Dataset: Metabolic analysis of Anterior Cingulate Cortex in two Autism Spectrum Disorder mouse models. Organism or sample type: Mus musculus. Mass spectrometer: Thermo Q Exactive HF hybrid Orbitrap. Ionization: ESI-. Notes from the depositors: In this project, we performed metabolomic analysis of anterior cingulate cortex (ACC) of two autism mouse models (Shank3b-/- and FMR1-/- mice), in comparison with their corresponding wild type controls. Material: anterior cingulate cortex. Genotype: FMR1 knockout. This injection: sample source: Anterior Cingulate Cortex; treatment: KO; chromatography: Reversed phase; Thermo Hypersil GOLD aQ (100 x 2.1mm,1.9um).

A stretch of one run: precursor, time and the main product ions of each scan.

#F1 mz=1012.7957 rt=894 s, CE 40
255.2339:999 742.5420:547 279.2342:330 302.3065:100 78.9592:86 253.2178:81 281.2502:40 266.3267:35 641.3728:34 617.5988:33

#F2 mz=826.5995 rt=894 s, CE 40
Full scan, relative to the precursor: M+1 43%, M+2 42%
281.2498:999 506.3258:964 305.2495:876 255.2341:232 78.9590:209 256.2369:107 224.0704:72 80.9755:55 242.0803:51

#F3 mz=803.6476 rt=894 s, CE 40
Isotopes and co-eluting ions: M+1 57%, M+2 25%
255.2337:999 547.4022:44

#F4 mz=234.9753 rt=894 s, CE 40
59.0140:999 207.9524:52 234.9765:38 148.9391:32

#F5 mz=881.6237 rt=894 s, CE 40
381.1598:999 625.3832:940 363.1496:285 365.1275:93 210.9563:59 302.2860:59 255.2341:55 196.9373:30

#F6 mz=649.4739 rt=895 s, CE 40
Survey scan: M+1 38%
255.2339:999 302.2929:58 393.2320:46

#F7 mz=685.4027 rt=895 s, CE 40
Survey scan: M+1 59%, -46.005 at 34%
381.1605:999 625.3828:409 363.1483:322 441.1274:95 78.9591:94 302.3031:74 423.1166:74 484.0833:69 122.1322:68 425.5007:66

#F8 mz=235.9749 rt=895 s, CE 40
59.0140:999 191.9843:66 235.9752:49 60.0174:33 208.9518:32

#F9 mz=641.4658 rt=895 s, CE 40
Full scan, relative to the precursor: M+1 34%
305.2487:999 397.1741:313 396.1756:180 395.1769:141 302.3018:138 616.5881:91 93.8850:89 152.8532:89

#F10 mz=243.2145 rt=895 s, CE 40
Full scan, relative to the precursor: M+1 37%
243.2156:999 142.9254:163 227.1851:120 141.9288:64 108.8560:22 89.0429:21 102.0328:17

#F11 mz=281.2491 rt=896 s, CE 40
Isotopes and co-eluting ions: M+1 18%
281.2492:999 70.3113:10

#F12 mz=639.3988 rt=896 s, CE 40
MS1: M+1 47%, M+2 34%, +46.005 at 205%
395.1757:999 363.1493:383 639.3965:336 76.0704:49 412.4590:47 100.0524:44 78.9592:44 183.9425:42 388.8279:40 94.9137:40

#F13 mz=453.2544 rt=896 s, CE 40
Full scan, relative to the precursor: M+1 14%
59.0140:999 393.2316:210 149.0103:85 302.2772:71 197.7941:58 302.3098:54 120.8564:48 271.1523:48 235.0795:46

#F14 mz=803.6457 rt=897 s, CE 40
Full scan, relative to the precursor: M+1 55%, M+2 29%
255.2337:999 281.2495:237 282.2527:153 507.3289:106 506.3249:94 78.9593:58 547.4016:36 302.2772:36

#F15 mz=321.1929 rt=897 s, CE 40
321.1927:999 303.1820:442 76.9703:434 94.9809:92 150.9891:89 305.1619:67 287.1515:66 134.9940:43 152.9684:36 302.2980:28

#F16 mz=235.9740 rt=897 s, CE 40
59.0140:999 191.9847:71 235.9743:45

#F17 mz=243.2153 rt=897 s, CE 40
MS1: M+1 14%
243.2154:999 142.9254:130 227.1837:109 141.9288:85 101.0429:18 63.9162:15 115.0010:14

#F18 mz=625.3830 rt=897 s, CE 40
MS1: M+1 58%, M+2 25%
381.1600:999 363.1497:287 625.3821:195 365.1296:71 210.9570:53

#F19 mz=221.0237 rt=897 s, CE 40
221.0240:999 89.0024:120 59.1733:32 62.2834:31 63.2256:27 61.8098:27 50.7444:26 73.7158:26

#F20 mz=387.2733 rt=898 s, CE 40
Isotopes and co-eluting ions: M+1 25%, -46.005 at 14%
105.0176:999 281.2494:733 116.9290:333 305.2511:159 117.0369:132 343.1419:130 104.0215:130 143.0364:122 270.1198:81 79.0316:74

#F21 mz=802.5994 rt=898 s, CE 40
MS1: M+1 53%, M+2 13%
281.2494:999 506.3258:508 78.9593:100 224.0697:31

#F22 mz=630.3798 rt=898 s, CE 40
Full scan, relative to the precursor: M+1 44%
556.3454:999 331.2646:677 302.2930:394 78.9592:392 59.0138:227 172.9448:149 172.9278:133 188.1847:126

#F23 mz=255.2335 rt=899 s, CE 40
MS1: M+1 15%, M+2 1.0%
255.2337:999 63.8078:11

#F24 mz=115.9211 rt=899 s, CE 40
115.9210:999 99.9261:386 100.9262:13

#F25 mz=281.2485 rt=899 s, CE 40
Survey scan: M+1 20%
281.2493:999 281.3216:10 281.1572:8 281.3085:6

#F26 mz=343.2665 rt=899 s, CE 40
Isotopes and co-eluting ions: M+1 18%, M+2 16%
177.9032:999 99.9260:917 115.9210:779 176.8963:535 173.9446:483 101.1286:382 80.9579:332 72.9272:328 133.0721:324 203.1524:318

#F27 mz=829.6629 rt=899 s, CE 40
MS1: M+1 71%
281.2495:999 547.4032:32

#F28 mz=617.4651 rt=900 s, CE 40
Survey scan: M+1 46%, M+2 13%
281.2493:999

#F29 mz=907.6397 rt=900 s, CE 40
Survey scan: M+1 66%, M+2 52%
381.1598:999 625.3829:810 363.1482:333 281.2486:106 365.1269:75 210.9559:47 381.1037:39 762.3975:36 192.9986:31 287.3208:31

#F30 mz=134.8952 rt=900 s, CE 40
134.8950:999 99.9261:46 117.9192:10

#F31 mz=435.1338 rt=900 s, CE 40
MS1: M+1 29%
435.1348:999 152.9962:459 78.9592:268 237.8708:223 405.1223:158 265.9380:136 115.9210:125 233.9120:103 420.1111:88 236.8615:88

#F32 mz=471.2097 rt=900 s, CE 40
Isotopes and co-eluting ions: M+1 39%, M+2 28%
226.9874:999 381.1598:893 208.9771:634 210.9557:324 363.1508:274 471.2130:248 212.9355:86 365.1289:81 455.1767:63 302.2810:48

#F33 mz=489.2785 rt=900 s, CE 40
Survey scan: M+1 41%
283.1111:999 133.0098:334 132.0132:96 131.0141:80 379.7191:75 267.0811:74 80.9653:64 186.0902:53

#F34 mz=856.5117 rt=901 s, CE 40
78.9592:999 856.5043:759 152.9964:722 283.2658:701 419.2546:245 546.2783:187 112.8456:113

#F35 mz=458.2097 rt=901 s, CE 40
458.2084:999 281.2492:913 176.0202:782 59.0140:639 282.2537:213 175.0234:90 302.3147:90 302.2751:84 414.2194:74 281.2824:66

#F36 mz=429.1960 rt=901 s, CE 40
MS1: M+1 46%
115.9211:999 281.2492:257 429.1960:85 116.9291:59 147.0256:55 172.9551:52 99.9261:46

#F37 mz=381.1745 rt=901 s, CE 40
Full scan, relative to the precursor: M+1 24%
116.9289:999 381.1746:832 99.9261:588 115.9211:323 59.0140:82 363.1476:34

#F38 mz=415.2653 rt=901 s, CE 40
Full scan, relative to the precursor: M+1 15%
133.0097:999 281.2493:839 282.2529:162 132.0132:141

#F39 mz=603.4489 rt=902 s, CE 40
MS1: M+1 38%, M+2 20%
281.2494:999

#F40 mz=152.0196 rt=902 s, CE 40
132.0133:999 133.0098:383 152.0198:171

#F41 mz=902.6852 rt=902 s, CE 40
902.6825:999 281.2491:933 282.2521:152 302.2895:53 588.8781:52 149.1175:44

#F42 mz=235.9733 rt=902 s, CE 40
59.0140:999 191.9842:72 235.9743:44 60.0173:37 208.9511:33

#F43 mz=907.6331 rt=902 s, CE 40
381.1602:999 625.3830:831 363.1486:321 281.2494:94 302.2955:74 365.1321:48 210.9565:47 609.3550:31

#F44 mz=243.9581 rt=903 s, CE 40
142.9253:999 243.9588:470 141.9296:346 227.1839:109 76.9203:57 102.9688:45

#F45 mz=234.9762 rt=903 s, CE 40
59.0140:999 207.9528:41 234.9758:37 148.9394:36

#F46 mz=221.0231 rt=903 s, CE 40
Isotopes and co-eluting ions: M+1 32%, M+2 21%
221.0237:999 89.0025:97 87.0069:25 177.0173:20 203.0128:18 107.0133:15

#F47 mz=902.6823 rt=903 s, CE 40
902.6813:999 281.2493:748 282.2522:153 302.2785:85 302.3124:79 643.8625:66 492.3750:66 597.3791:61 468.9504:55 141.9200:52

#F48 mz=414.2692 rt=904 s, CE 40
132.0133:999 281.2495:854 168.9636:424 169.9634:275 302.2821:133 332.2685:119 154.9486:92 133.0101:85 282.2525:54 61.0024:52

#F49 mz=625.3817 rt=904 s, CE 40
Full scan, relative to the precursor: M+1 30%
381.1601:999 363.1496:347 625.3845:220 365.1289:90 210.9563:68

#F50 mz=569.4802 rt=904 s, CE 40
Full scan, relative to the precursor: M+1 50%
281.2483:999 152.9960:621 78.9591:384 299.3960:190 73.1374:176 173.5225:161 50.2731:156 66.2680:146 55.2146:144

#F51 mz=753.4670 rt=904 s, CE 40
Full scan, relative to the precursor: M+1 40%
226.9877:999 471.2090:856 381.1597:609 208.9774:560 210.9561:248 281.2484:150 310.7762:149 130.9436:146 186.8098:142 150.0977:124

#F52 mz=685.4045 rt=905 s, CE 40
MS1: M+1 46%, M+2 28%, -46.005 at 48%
381.1599:999 625.3811:569 363.1487:353 331.2657:198 302.3084:93 210.9564:84 441.1266:80 365.1265:67 381.1030:61 423.1146:60

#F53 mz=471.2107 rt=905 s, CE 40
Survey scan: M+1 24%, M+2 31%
226.9873:999 381.1606:876 208.9770:668 210.9565:335 363.1490:252 471.2119:228 212.9349:74 365.1295:67 455.1807:60 302.2885:55

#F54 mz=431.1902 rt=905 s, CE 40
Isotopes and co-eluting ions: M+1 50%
116.9289:999 99.9263:821 431.1956:364 115.9211:326 160.9358:260 142.9252:226 387.1511:106 302.2890:98 343.1389:72 358.1491:66

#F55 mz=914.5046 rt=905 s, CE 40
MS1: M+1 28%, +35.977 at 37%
78.9593:999 283.2658:778 152.9966:757 827.4689:565 225.2008:190

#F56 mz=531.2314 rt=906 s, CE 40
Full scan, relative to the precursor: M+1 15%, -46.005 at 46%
302.2781:999 381.1629:914 221.0443:677 87.8829:515 506.5115:514

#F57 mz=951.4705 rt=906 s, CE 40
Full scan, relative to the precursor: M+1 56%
78.9593:999 951.4767:723 283.2652:458 152.9960:286 302.3098:186 883.0912:173 701.7409:167 352.1329:156 494.8179:147 554.2049:142

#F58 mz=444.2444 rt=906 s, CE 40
444.2444:999 98.0834:68 50.3742:68 61.8841:66 117.0034:65 137.3909:64 59.1277:64 53.2107:60 61.5452:58

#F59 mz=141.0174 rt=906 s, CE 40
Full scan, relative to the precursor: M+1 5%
59.0141:999 73.0663:164 99.9263:159

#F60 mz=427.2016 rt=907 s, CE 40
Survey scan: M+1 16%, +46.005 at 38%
182.9793:999 168.9636:557 427.2014:390 395.1753:206 363.1482:167 302.2751:158 302.3146:137 360.0868:81 411.1735:76 138.9521:74
